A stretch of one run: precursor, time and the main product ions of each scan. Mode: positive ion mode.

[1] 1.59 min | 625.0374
> 50 %: [622.029]
10–50 %: [540.006 623.031]
≤ 10 %: [393.970 413.978 455.986 475.995 477.990 558.016]

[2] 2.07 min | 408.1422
> 50 %: [217.069 232.071 241.076]
10–50 %: [144.035 153.042 166.044 175.050 194.079 195.087 204.062 235.079 287.065 320.106]
≤ 10 %: [138.066 196.047 223.066 269.056 273.051]

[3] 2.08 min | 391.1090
> 50 %: [195.087]
10–50 %: [138.065 196.089]
≤ 10 %: [163.038 197.090 273.027]

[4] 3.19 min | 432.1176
> 50 %: [163.038]
10–50 %: [135.044 145.025 255.018 273.028 411.064]
≤ 10 %: [107.049 117.034 142.999 237.006 313.059 377.086 393.054 429.070]

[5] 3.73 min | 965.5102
> 50 %: [285.185]
10–50 %: [286.189 303.195]
≤ 10 %: [127.038 145.049 163.060 211.148 229.122 239.178 257.151 257.189 287.190 304.198 447.238]

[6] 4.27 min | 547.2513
> 50 %: [547.251]
10–50 %: [245.063]
≤ 10 %: [137.056 163.038 189.054 325.184]

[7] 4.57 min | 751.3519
> 50 %: [751.351]
≤ 10 %: [431.161 449.161]

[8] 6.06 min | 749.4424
> 50 %: [749.440]
10–50 %: [636.356]
≤ 10 %: [590.351 637.367]

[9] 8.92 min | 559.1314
> 50 %: [559.132]
10–50 %: [559.414]
≤ 10 %: [559.523]

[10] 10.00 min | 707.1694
> 50 %: [707.169]
≤ 10 %: [184.888]

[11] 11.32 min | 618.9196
> 50 %: [540.003]
10–50 %: [237.976 317.880 331.954 351.952 368.950 382.775 413.985 415.973 455.989 475.991 477.991 541.010 558.014 616.581]

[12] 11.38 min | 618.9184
> 50 %: [540.007]
10–50 %: [195.971 353.955 393.972 413.977 415.979 455.987 475.992 477.990 558.022 615.582]

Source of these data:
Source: Coffea arabica
MS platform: maXis
Latitude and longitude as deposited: 32.87 N, 117.23 W
Extract: ethanol-water (19:1)
Method: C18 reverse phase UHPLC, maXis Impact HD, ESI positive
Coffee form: ground
Material: solid coffee (ground or whole beans)
Title: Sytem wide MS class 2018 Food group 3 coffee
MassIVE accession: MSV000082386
